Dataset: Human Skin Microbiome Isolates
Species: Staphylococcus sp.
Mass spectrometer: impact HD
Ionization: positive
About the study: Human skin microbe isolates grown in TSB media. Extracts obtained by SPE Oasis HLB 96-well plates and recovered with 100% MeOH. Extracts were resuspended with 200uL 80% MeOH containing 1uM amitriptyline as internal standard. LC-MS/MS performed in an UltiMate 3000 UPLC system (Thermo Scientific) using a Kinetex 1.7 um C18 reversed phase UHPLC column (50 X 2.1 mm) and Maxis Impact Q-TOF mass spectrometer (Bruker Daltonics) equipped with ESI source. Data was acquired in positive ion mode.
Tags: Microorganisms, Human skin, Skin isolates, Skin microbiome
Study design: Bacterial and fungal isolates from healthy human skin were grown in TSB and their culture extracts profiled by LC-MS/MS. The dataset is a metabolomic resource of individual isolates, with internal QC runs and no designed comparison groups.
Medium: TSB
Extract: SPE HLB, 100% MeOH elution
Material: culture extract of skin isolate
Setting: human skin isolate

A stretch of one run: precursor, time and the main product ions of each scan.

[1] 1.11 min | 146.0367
x <- c(77.0066, 89.0089, 90.0148, 91.0238, 95.0195, 104.0216, 105.0175, 113.0042, 115.0279, 116.0239, 117.0303, 118.0382, 126.0141, 128.0246, 129.0214, 142.0430, 143.0497, 144.0248, 144.0569, 146.0365)
i <- c(3, 1, 1, 17, 2, 4, 2, 2, 1, 2, 10, 11, 1, 5, 3, 1, 2, 1, 6, 100)

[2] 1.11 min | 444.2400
x <- c(70.0316, 86.0656, 110.0435, 129.0755, 130.0250, 133.0364, 146.0370, 147.0533, 148.0565, 169.1120, 173.1081, 185.1448, 188.0510, 197.1089, 205.0762, 213.0696, 213.1400, 225.1081, 227.0871, 230.0974, 231.0991, 244.1142, 245.1169, 329.1774)
i <- c(23, 18, 3, 4, 14, 11, 6, 50, 3, 6, 23, 10, 20, 7, 4, 16, 4, 4, 14, 87, 8, 100, 16, 3)

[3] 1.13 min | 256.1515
x <- c(70.0317, 71.0342, 84.0495, 86.0656, 110.0438, 119.0466, 120.0538, 127.0614, 128.0663, 129.0768, 130.0607, 130.9768, 147.0898, 148.0925, 148.9892, 155.0595, 167.0950, 172.0888, 175.0975, 183.1289, 190.1028, 195.0932, 209.1133, 211.1267, 226.1377, 227.1226, 244.1505, 245.1529)
i <- c(100, 6, 36, 18, 8, 10, 15, 60, 5, 41, 48, 9, 63, 4, 7, 37, 5, 4, 4, 42, 18, 11, 8, 14, 18, 6, 99, 13)

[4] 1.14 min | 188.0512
x <- c(91.0242, 103.0243, 104.0331, 105.0407, 111.9942, 115.0268, 116.0331, 117.0310, 118.0382, 119.0460, 120.0542, 121.0072, 129.0449, 130.0419, 130.9755, 132.0555, 142.0410, 143.0495, 144.0566, 146.0357, 148.9902, 157.0690, 170.0382)
i <- c(17, 9, 4, 4, 3, 28, 7, 12, 100, 46, 12, 4, 4, 8, 3, 5, 22, 38, 18, 20, 4, 4, 9)

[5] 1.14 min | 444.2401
x <- c(70.0313, 86.0657, 129.0769, 130.0249, 133.0353, 147.0529, 169.1121, 173.1077, 174.1130, 185.1444, 188.0500, 197.1079, 213.0692, 227.0869, 230.0970, 231.1000, 244.1138, 245.1158)
i <- c(19, 9, 3, 15, 9, 52, 5, 27, 3, 10, 4, 3, 15, 14, 51, 6, 100, 11)

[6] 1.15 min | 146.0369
x <- c(77.0076, 90.0137, 91.0241, 95.0204, 104.0217, 113.0007, 114.0032, 115.0269, 116.0212, 117.0308, 118.0388, 128.0251, 129.0231, 133.0274, 143.0482, 144.0562, 146.0366)
i <- c(4, 1, 13, 2, 3, 2, 1, 1, 1, 6, 11, 8, 1, 1, 1, 5, 100)

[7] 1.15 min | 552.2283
x <- c(70.0310, 136.0513, 137.0544, 159.0536, 187.0527, 203.0846, 204.0875, 244.1147, 366.1576)
i <- c(5, 62, 6, 9, 6, 100, 11, 3, 5)

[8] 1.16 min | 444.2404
x <- c(70.0315, 86.0659, 116.0444, 130.0250, 133.0348, 147.0530, 169.1113, 173.1074, 185.1455, 188.0509, 197.1089, 213.0700, 227.0870, 230.0974, 231.1000, 244.1142, 245.1166)
i <- c(21, 9, 3, 14, 8, 56, 5, 24, 7, 4, 5, 18, 15, 52, 7, 100, 17)

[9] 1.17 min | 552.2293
x <- c(70.0317, 129.0750, 136.0517, 137.0540, 159.0550, 187.0516, 189.0695, 203.0848, 204.0875, 261.1094, 264.1170, 366.1597)
i <- c(8, 3, 76, 8, 10, 10, 3, 100, 14, 3, 3, 5)

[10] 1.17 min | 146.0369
x <- c(65.0043, 77.0063, 91.0246, 92.0274, 95.0181, 104.0210, 113.0035, 115.0273, 117.0304, 118.0385, 119.0425, 128.0244, 129.0195, 143.0502, 144.0563, 146.0368)
i <- c(1, 4, 16, 1, 2, 5, 1, 1, 10, 6, 1, 10, 1, 4, 6, 100)

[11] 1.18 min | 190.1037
x <- c(72.9045, 90.9176, 91.0241, 98.0312, 103.0246, 104.0240, 105.0421, 110.0424, 115.0271, 117.0308, 118.0390, 119.0461, 120.0530, 130.0431, 132.0568, 132.9335, 142.0403, 143.0495, 144.0214, 144.0571, 146.0375, 155.0363, 156.0581, 157.0677, 162.0357, 170.0373, 172.0899)
i <- c(4, 5, 22, 5, 21, 11, 10, 5, 22, 6, 99, 100, 20, 6, 11, 7, 15, 21, 8, 18, 16, 5, 16, 11, 10, 6, 11)

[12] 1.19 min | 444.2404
x <- c(70.0318, 86.0656, 116.0434, 129.0765, 130.0245, 133.0355, 147.0529, 148.0549, 169.1120, 173.1078, 174.1119, 183.1290, 185.1456, 197.1111, 201.1062, 213.0699, 227.0866, 230.0972, 231.1004, 244.1142, 245.1176)
i <- c(22, 11, 3, 4, 17, 7, 55, 3, 5, 28, 5, 3, 5, 4, 4, 9, 16, 33, 4, 100, 12)
